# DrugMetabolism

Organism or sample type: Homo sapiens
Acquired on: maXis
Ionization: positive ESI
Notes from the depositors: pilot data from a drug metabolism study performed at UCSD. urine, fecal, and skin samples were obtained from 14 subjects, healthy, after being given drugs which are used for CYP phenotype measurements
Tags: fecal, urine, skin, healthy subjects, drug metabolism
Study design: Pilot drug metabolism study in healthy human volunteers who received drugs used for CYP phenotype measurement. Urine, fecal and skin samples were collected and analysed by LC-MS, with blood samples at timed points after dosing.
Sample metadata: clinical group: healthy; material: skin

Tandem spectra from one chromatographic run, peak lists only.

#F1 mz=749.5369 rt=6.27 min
87.041/28.1
99.079/25.8
117.087/38.1
137.105/35.4
157.123/30.5
175.133/29.2
233.171/25.8
745.516/49.7
745.845/100.0
746.513/28.5

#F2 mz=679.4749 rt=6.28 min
117.088/4.5
175.133/4.1
273.188/4.1
337.104/39.2
338.110/5.7
365.136/100.0
366.139/18.7
371.234/4.0
467.311/4.5

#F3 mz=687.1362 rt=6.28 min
108.082/10.7
117.090/18.2
175.132/18.2
233.184/12.1
325.218/23.4
467.310/12.6
683.541/11.9
685.435/79.4
685.529/16.0
687.134/100.0

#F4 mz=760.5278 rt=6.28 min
101.092/22.4
108.083/52.5
115.072/30.2
117.088/41.6
137.104/28.8
157.120/23.7
175.131/94.5
204.154/30.9
233.173/100.0
291.218/48.6

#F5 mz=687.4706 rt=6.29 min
108.083/14.4
117.085/7.4
137.103/22.3
175.137/8.7
233.178/11.3
247.834/10.7
389.256/11.7
685.435/100.0
685.513/9.6
687.472/68.5

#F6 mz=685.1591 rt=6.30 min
115.073/36.6
137.103/32.7
157.123/39.9
175.130/100.0
232.113/34.6
233.176/41.8
365.131/38.6
511.403/35.9
683.454/56.9
683.510/49.0

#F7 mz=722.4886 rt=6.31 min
108.082/50.9
115.072/32.4
117.088/100.0
137.104/37.2
166.125/28.1
175.132/93.0
233.175/46.8
607.388/26.3
663.454/95.4
664.457/43.5

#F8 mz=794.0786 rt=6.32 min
108.082/30.3
117.087/77.9
137.105/35.0
157.120/43.3
166.126/36.2
175.133/64.4
195.148/24.5
204.153/30.6
233.175/100.0
291.217/46.9

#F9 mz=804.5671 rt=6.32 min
115.072/36.5
117.088/100.0
175.131/69.8
186.123/65.0
215.147/38.7
233.177/34.0
244.166/57.5
273.185/36.0
389.252/28.8
563.378/30.5

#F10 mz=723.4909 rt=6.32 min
117.088/37.0
175.132/30.1
233.174/18.4
495.269/25.0
551.328/25.9
607.391/51.7
608.394/23.0
663.454/100.0
664.459/47.8
685.436/29.6

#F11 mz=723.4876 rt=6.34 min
117.087/28.0
175.132/13.8
495.266/23.4
551.327/28.7
552.332/13.8
607.391/47.1
608.393/15.1
663.454/100.0
664.456/48.6
685.435/21.2

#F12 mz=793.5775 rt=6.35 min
108.082/39.2
115.072/39.5
117.087/81.3
137.104/50.1
166.126/37.4
175.131/87.5
204.152/32.9
233.175/100.0
262.196/63.6
291.217/46.8

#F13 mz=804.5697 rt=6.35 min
117.089/100.0
175.132/94.9
186.123/79.3
215.146/68.6
233.175/50.3
244.165/55.0
273.185/80.8
302.210/47.3
505.337/46.4
621.421/47.8

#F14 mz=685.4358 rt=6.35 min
87.038/1.6
101.089/1.8
117.090/4.9
233.169/3.6
377.246/1.7
425.306/2.6
611.416/1.7
665.465/1.8
682.670/1.8
685.437/100.0

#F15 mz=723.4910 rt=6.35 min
117.088/13.9
175.130/12.4
495.266/21.8
551.329/35.6
607.393/46.7
608.395/15.9
663.454/100.0
664.457/44.1
665.462/11.9
685.439/20.1

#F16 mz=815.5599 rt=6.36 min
108.084/1.9
117.089/3.2
175.131/4.5
215.145/1.7
233.175/2.8
447.289/2.0
505.337/1.9
813.078/5.6
813.584/7.8
815.559/100.0

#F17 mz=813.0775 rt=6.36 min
175.132/36.4
215.145/31.0
244.165/27.3
291.215/19.9
331.234/18.7
389.256/26.0
447.294/27.3
563.378/22.1
621.430/20.6
813.075/100.0

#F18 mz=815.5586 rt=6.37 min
117.088/4.7
157.102/2.2
175.131/2.7
233.173/2.7
273.185/2.6
389.254/1.9
812.580/2.2
813.082/5.9
813.586/7.0
815.559/100.0

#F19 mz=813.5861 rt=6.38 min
99.077/36.5
117.090/43.6
175.132/37.7
186.124/57.2
233.172/36.0
409.264/50.9
447.293/55.1
505.331/41.1
812.076/42.4
813.578/100.0

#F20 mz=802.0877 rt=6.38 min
99.077/47.7
117.088/73.5
175.130/72.1
186.124/100.0
215.145/76.8
244.165/57.9
273.188/70.5
447.294/59.1
563.377/50.5
800.535/75.3

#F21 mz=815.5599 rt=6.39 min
117.087/5.0
137.105/2.4
175.130/2.4
233.173/2.7
447.290/2.0
505.340/2.4
813.079/7.1
813.582/3.7
813.647/2.9
815.560/100.0

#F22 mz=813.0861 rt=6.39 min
87.041/59.3
99.075/40.0
115.071/29.4
186.123/51.7
215.144/30.2
389.250/33.1
563.376/35.6
621.409/41.1
679.461/43.3
813.079/100.0

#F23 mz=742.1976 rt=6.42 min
117.087/31.2
175.131/34.7
299.064/100.0
355.068/33.8
359.031/44.5
429.089/57.7
431.083/31.3
503.109/68.4
504.098/37.1
505.109/28.1

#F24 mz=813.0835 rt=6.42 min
115.072/35.0
117.087/40.9
175.135/33.8
186.126/46.8
447.287/33.3
563.371/43.0
652.604/30.8
809.565/42.2
811.551/42.2
813.087/100.0

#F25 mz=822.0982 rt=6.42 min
115.072/22.8
117.088/83.8
137.104/40.3
159.133/18.2
175.133/100.0
195.147/20.9
233.174/31.3
244.164/17.1
291.219/26.6
299.060/21.4

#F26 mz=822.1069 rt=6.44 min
108.083/36.5
115.071/24.8
115.108/18.3
117.089/79.2
166.126/21.7
173.149/24.2
175.132/100.0
195.148/23.7
233.175/54.9
291.218/21.9

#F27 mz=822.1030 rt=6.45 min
99.077/30.5
108.082/44.9
117.089/92.8
137.105/36.1
157.121/43.8
166.125/33.5
175.131/100.0
233.175/68.2
291.217/32.6
349.261/29.7

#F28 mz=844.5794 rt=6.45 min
214.154/11.0
233.176/9.8
663.470/9.3
840.627/10.8
841.619/25.7
841.912/57.1
842.250/35.1
842.590/42.1
842.912/15.4
844.576/100.0

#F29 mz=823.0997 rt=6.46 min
101.094/31.2
115.072/46.7
117.088/100.0
137.105/42.0
157.122/26.9
166.126/30.1
173.155/33.8
175.132/83.3
233.174/79.4
262.195/41.2

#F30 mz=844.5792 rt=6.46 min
117.090/15.1
173.149/6.7
233.174/14.0
841.111/6.1
841.582/38.0
841.916/33.9
842.145/7.2
842.247/17.5
842.576/19.8
844.584/100.0

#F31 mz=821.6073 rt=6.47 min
108.081/21.2
115.073/33.8
117.088/100.0
137.106/22.0
157.120/26.7
166.124/19.0
175.132/86.8
204.154/19.0
233.174/38.0
262.194/20.2

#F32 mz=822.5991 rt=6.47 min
99.076/19.7
108.082/30.2
117.088/73.9
137.105/33.3
157.120/25.0
175.131/100.0
204.153/27.7
233.175/57.0
262.194/20.6
291.217/21.3

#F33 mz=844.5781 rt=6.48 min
101.092/4.2
215.150/5.6
233.175/5.2
841.591/16.9
841.911/17.9
842.103/9.7
842.247/18.5
842.594/11.9
842.912/6.4
844.582/100.0

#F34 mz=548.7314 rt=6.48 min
99.073/33.7
108.082/30.1
117.088/88.3
137.105/50.9
166.122/33.7
175.129/100.0
232.111/30.1
233.186/25.1
291.212/25.1
337.102/41.1

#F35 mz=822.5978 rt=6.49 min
99.077/29.4
108.084/46.1
115.073/50.6
117.088/100.0
137.105/33.9
166.126/34.5
175.132/99.4
233.175/85.8
262.195/44.8
291.217/56.3

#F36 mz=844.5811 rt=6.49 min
175.133/3.2
177.120/2.7
737.496/2.9
841.578/7.9
841.631/2.9
841.920/12.0
842.108/4.1
842.241/8.7
842.604/10.2
844.580/100.0

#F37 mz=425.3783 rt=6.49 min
177.166/19.2
180.987/66.2
189.162/21.9
199.004/21.6
217.192/40.4
237.053/18.3
407.368/29.3
423.251/23.1
423.359/18.3
425.381/100.0

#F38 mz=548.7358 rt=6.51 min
99.079/21.8
108.082/82.8
115.077/23.6
117.088/100.0
157.122/18.0
175.130/53.5
195.147/34.5
233.175/33.1
298.348/35.2
337.111/32.7

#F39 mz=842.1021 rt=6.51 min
99.078/32.7
101.091/35.8
115.071/30.6
117.085/44.5
137.102/52.0
175.131/36.2
679.467/31.9
839.623/44.5
839.657/31.4
842.106/100.0

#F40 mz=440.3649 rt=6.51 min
159.122/14.3
197.097/13.3
255.211/45.0
256.211/15.7
287.200/13.0
297.258/20.5
367.332/19.1
368.339/26.3
407.342/16.7
440.363/100.0

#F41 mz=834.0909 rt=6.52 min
117.088/72.6
175.132/79.3
186.122/81.4
233.173/50.9
244.166/82.5
273.189/100.0
302.210/71.6
447.296/45.7
563.377/48.3
621.421/46.6

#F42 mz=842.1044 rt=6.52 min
99.079/40.3
101.094/29.1
115.071/41.4
117.089/39.8
175.130/33.9
186.122/36.3
273.191/32.3
839.656/49.4
840.604/43.4
842.104/100.0

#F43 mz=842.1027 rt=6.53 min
99.075/26.6
101.095/17.0
117.089/17.7
157.119/25.2
159.138/18.7
175.132/17.7
563.377/24.0
679.450/18.0
839.644/73.4
842.099/100.0

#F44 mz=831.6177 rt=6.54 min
117.088/99.1
175.130/62.7
186.123/100.0
215.146/62.4
244.165/89.8
273.185/78.1
447.293/65.8
505.335/72.5
621.418/59.3
829.557/63.7

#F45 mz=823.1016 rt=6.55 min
108.083/28.2
115.072/34.6
117.088/86.2
137.105/36.2
166.127/31.4
175.132/100.0
204.153/39.7
233.174/77.1
262.195/45.8
291.218/51.1

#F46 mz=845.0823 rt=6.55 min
389.278/2.4
447.295/2.6
563.368/2.4
841.577/4.7
841.918/2.8
842.096/5.9
842.250/3.6
842.601/8.6
843.104/3.7
845.082/100.0

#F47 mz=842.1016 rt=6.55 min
117.090/56.6
175.134/38.0
186.128/40.2
273.183/67.2
389.253/35.0
447.297/35.0
621.423/35.4
839.652/100.0
840.575/29.5
842.108/80.3

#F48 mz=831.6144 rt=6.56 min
117.089/74.3
175.132/58.9
186.123/100.0
244.167/59.8
273.188/70.2
302.208/64.6
447.295/59.4
563.379/54.9
829.556/60.9
830.063/69.0

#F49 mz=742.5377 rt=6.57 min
101.092/18.4
108.081/39.8
115.071/26.9
117.088/100.0
137.105/27.5
157.121/21.8
166.126/18.8
175.130/60.2
233.172/24.4
291.217/25.8

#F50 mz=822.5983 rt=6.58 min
101.092/30.5
108.083/51.3
117.088/69.3
137.104/42.7
166.125/47.9
175.132/95.7
204.153/37.8
233.174/100.0
262.196/43.8
291.217/45.7

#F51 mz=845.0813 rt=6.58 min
186.124/3.9
563.384/2.6
680.468/2.8
841.573/4.9
841.917/7.2
842.104/6.9
842.243/4.3
842.604/7.6
843.104/5.2
845.083/100.0

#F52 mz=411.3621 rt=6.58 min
83.080/6.6
135.114/12.3
161.089/6.2
173.130/6.6
189.166/5.9
296.915/7.0
346.971/6.6
375.293/6.4
409.390/11.0
411.366/100.0

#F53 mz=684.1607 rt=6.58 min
108.082/97.6
117.087/41.0
137.104/66.8
175.130/100.0
195.152/30.5
337.101/33.6
338.106/40.3
365.133/33.9
366.141/74.9
367.140/33.6

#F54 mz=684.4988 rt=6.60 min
87.039/25.5
108.082/21.6
115.073/29.7
117.089/100.0
137.105/34.5
175.130/82.6
233.174/61.4
307.264/29.3
337.104/22.8
367.142/42.8

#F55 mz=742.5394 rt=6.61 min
99.077/17.3
108.083/54.1
115.072/21.3
117.087/100.0
137.104/49.2
166.126/37.9
175.130/81.2
224.172/19.0
233.176/24.1
291.217/24.6

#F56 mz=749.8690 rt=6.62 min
99.077/55.2
108.083/60.6
115.073/62.3
117.088/100.0
166.128/61.6
175.133/95.6
195.146/63.3
233.174/91.9
283.262/70.4
407.300/44.1

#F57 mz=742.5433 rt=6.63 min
101.094/16.9
108.082/33.6
115.073/19.3
117.088/100.0
137.104/25.7
157.122/25.7
166.126/33.4
175.132/52.4
233.174/45.4
291.215/22.2

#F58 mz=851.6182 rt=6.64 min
99.075/23.0
101.094/19.5
108.082/49.1
115.073/39.8
117.087/67.7
137.103/38.1
175.133/100.0
233.173/61.3
291.215/25.9
379.283/18.3

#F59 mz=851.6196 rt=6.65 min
99.077/48.1
101.092/41.9
115.071/59.3
117.088/56.6
137.105/37.0
175.129/100.0
233.176/88.6
262.195/65.3
291.215/74.4
349.261/37.4

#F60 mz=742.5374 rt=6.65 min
99.077/18.4
108.082/43.9
115.072/25.0
117.089/100.0
137.107/20.6
175.129/60.3
233.174/34.6
291.220/21.9
739.604/20.6
740.607/16.9

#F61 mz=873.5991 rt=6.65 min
117.084/5.0
244.167/4.4
429.289/3.2
447.297/3.4
563.379/4.4
737.506/4.6
795.546/3.6
871.113/6.6
871.622/8.4
873.601/100.0

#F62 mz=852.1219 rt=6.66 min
99.076/33.5
108.083/53.8
115.073/39.5
117.089/81.2
157.120/29.4
175.132/88.1
204.151/43.6
233.174/100.0
262.194/55.2
291.213/48.9

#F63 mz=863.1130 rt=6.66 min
117.088/48.0
186.122/100.0
215.143/73.9
233.172/52.6
244.167/66.4
272.180/56.2
273.187/86.6
302.208/45.4
389.249/59.5
737.501/49.7

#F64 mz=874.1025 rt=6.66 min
117.088/6.1
244.161/3.4
619.411/3.7
795.538/4.2
870.676/4.0
871.127/5.1
871.625/5.6
872.113/4.8
872.593/29.1
874.103/100.0

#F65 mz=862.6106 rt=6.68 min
101.093/57.4
117.087/92.9
215.145/90.9
244.166/100.0
273.186/94.1
302.209/75.9
505.335/70.4
737.507/62.3
858.578/95.8
859.080/68.8

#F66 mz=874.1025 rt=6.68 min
117.087/3.8
447.291/4.2
621.413/3.8
679.454/3.0
822.568/3.9
871.128/10.7
871.628/12.4
872.125/4.5
872.595/23.4
874.103/100.0

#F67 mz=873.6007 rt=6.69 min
186.119/1.6
244.167/2.7
563.373/2.4
622.420/2.3
737.505/1.7
853.587/2.4
869.670/2.1
871.128/9.5
871.622/11.8
873.602/100.0

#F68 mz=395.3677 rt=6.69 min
81.064/7.8
145.093/13.0
147.112/9.6
159.114/12.1
161.135/7.1
185.131/7.1
213.165/9.5
349.185/7.7
393.202/6.6
395.368/100.0

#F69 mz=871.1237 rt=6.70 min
115.072/23.9
117.087/17.8
157.094/19.5
175.129/24.2
185.116/17.5
233.171/21.0
563.385/17.8
621.420/16.9
869.151/19.5
871.117/100.0

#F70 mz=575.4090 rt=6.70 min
108.082/77.8
117.088/100.0
137.105/52.3
157.120/51.0
166.126/77.2
195.150/78.9
195.803/75.1
206.143/47.7
215.152/86.9
233.174/78.5

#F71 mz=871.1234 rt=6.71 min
99.076/66.0
115.073/29.8
175.129/33.2
186.121/47.2
505.336/39.2
563.372/42.3
621.425/52.8
679.464/40.0
853.585/33.2
871.131/100.0

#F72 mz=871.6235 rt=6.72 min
186.122/26.6
206.140/20.4
273.187/28.3
331.732/17.4
389.266/31.1
447.291/27.4
621.417/20.4
679.458/28.0
795.548/26.6
871.623/100.0

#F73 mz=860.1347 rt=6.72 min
215.144/100.0
244.168/56.9
273.187/84.5
302.205/68.3
389.253/70.3
447.295/68.1
505.338/77.7
563.380/57.3
679.460/75.3
737.505/67.5

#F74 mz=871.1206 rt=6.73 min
157.120/11.8
186.125/16.1
215.142/19.5
273.191/13.5
302.214/12.3
331.236/11.3
622.421/15.3
795.540/13.0
869.147/11.5
871.123/100.0

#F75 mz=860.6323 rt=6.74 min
117.087/94.6
175.130/67.0
186.122/59.6
215.144/100.0
244.166/71.3
273.185/70.5
302.209/65.5
389.255/57.9
563.382/56.5
621.418/58.4

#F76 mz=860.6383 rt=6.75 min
117.087/58.7
175.131/74.0
186.123/85.2
244.164/100.0
302.207/74.5
505.337/79.9
621.423/82.4
679.461/50.7
737.498/67.7
795.539/58.3

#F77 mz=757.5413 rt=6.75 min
101.089/69.3
117.089/53.3
157.102/63.5
157.121/100.0
233.178/54.0
389.253/54.0
438.285/81.8
467.305/52.6
496.331/86.2
737.507/67.9

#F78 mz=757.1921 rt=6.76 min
117.087/77.1
175.130/95.1
186.123/69.7
233.174/91.0
244.167/91.0
447.301/91.0
496.834/100.0
505.336/72.2
554.381/68.1
753.564/68.9

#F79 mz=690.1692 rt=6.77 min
117.088/91.6
137.106/44.9
157.120/57.4
175.132/100.0
195.147/30.4
215.150/45.6
233.173/76.4
302.210/31.4
389.247/43.2
505.340/41.9

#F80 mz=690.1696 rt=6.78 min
87.040/34.7
108.083/68.4
117.086/100.0
137.104/75.4
166.128/63.6
175.130/90.4
195.804/40.7
215.145/49.5
233.175/50.7
427.295/39.7

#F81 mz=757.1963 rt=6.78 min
117.087/100.0
175.132/34.8
186.122/38.3
244.168/44.2
247.828/48.7
267.180/34.1
409.261/40.0
438.292/40.4
467.313/34.8
621.416/33.8

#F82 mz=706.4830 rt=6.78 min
117.088/9.7
137.103/5.1
157.121/4.7
175.135/11.0
227.201/11.0
233.172/8.0
283.260/7.3
365.136/100.0
366.141/14.0
706.482/43.4

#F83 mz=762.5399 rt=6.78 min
117.086/81.8
175.131/81.3
204.157/49.1
232.111/40.9
233.177/100.0
283.262/52.7
445.242/46.8
706.479/35.0
758.585/39.1
759.586/48.6

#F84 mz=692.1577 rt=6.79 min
108.083/100.0
115.071/49.1
117.086/94.2
137.105/53.4
166.125/92.0
175.132/86.5
215.146/67.9
227.199/48.1
233.174/67.4
505.331/47.6

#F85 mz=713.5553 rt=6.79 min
117.090/21.3
137.104/14.1
175.129/11.1
186.121/10.9
233.177/16.8
563.360/10.2
621.413/15.8
711.501/11.9
711.571/67.0
713.552/100.0

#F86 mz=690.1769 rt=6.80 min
108.083/66.7
117.089/44.8
137.104/100.0
166.127/77.5
175.129/72.6
215.144/40.3
224.168/46.0
227.200/37.2
233.173/40.6
283.266/27.6

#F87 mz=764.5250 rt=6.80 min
99.078/35.0
101.091/19.7
108.084/24.4
115.073/18.8
117.088/38.2
137.101/19.0
175.129/42.0
291.217/17.4
762.883/16.2
764.521/100.0

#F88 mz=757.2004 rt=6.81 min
117.089/100.0
175.130/81.3
186.123/67.0
233.175/67.4
267.175/51.3
409.263/43.9
409.768/50.0
438.295/69.6
467.306/89.1
496.335/72.2

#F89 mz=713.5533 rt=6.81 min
175.131/14.1
207.173/6.2
302.203/9.1
337.108/6.9
505.337/12.3
563.374/7.0
679.463/7.1
710.483/7.0
711.568/29.5
713.552/100.0

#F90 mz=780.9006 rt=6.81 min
87.041/29.4
99.076/41.8
115.073/42.4
117.088/71.2
157.119/27.0
166.128/38.1
175.131/100.0
233.173/53.7
291.216/28.2
349.259/27.0

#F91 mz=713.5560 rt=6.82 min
117.089/17.3
175.129/12.5
176.138/10.3
215.148/12.1
291.210/11.2
447.302/16.9
710.795/10.7
711.529/11.8
711.578/52.6
713.552/100.0

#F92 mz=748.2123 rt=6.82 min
99.076/52.9
115.072/55.4
117.088/100.0
137.104/61.5
157.119/87.7
166.125/57.5
175.131/49.5
195.148/62.4
233.174/62.4
273.196/66.7

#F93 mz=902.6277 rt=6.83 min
117.089/6.0
175.130/8.3
233.176/7.2
273.183/13.5
679.453/6.0
738.488/5.9
899.635/6.2
899.951/6.3
900.148/8.8
902.620/100.0

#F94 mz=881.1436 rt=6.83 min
99.078/52.7
117.089/50.2
157.119/30.1
166.126/33.3
175.131/89.5
204.156/42.7
233.174/100.0
262.193/40.4
291.211/38.4
349.256/36.8

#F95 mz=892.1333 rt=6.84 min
117.090/31.8
157.116/35.6
244.164/34.6
273.184/53.6
299.059/47.9
302.209/38.8
355.070/100.0
371.101/72.2
563.373/32.3
888.604/29.1

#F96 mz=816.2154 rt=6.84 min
115.071/24.2
117.093/23.9
175.131/28.0
221.085/29.6
239.091/49.7
299.061/50.3
355.072/100.0
356.067/44.9
357.059/30.6
359.028/27.1

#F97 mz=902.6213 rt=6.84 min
115.072/5.3
233.173/5.4
356.068/4.8
447.301/7.2
737.503/4.6
899.156/4.8
899.570/4.7
900.157/18.0
900.647/16.1
902.623/100.0

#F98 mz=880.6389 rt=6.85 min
108.083/23.6
117.087/53.3
137.105/42.2
157.120/37.8
175.130/69.9
195.148/22.4
204.152/32.3
233.174/100.0
262.198/39.2
291.218/29.4

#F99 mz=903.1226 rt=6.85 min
108.085/5.7
233.177/6.8
447.299/5.4
563.375/5.5
899.655/5.3
899.962/6.4
900.140/18.1
900.638/9.2
901.613/40.5
903.125/100.0

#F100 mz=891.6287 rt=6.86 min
99.078/47.9
117.088/70.3
175.132/63.0
186.123/100.0
273.188/70.1
447.289/65.4
505.335/53.6
679.454/52.6
887.611/55.1
888.102/70.3
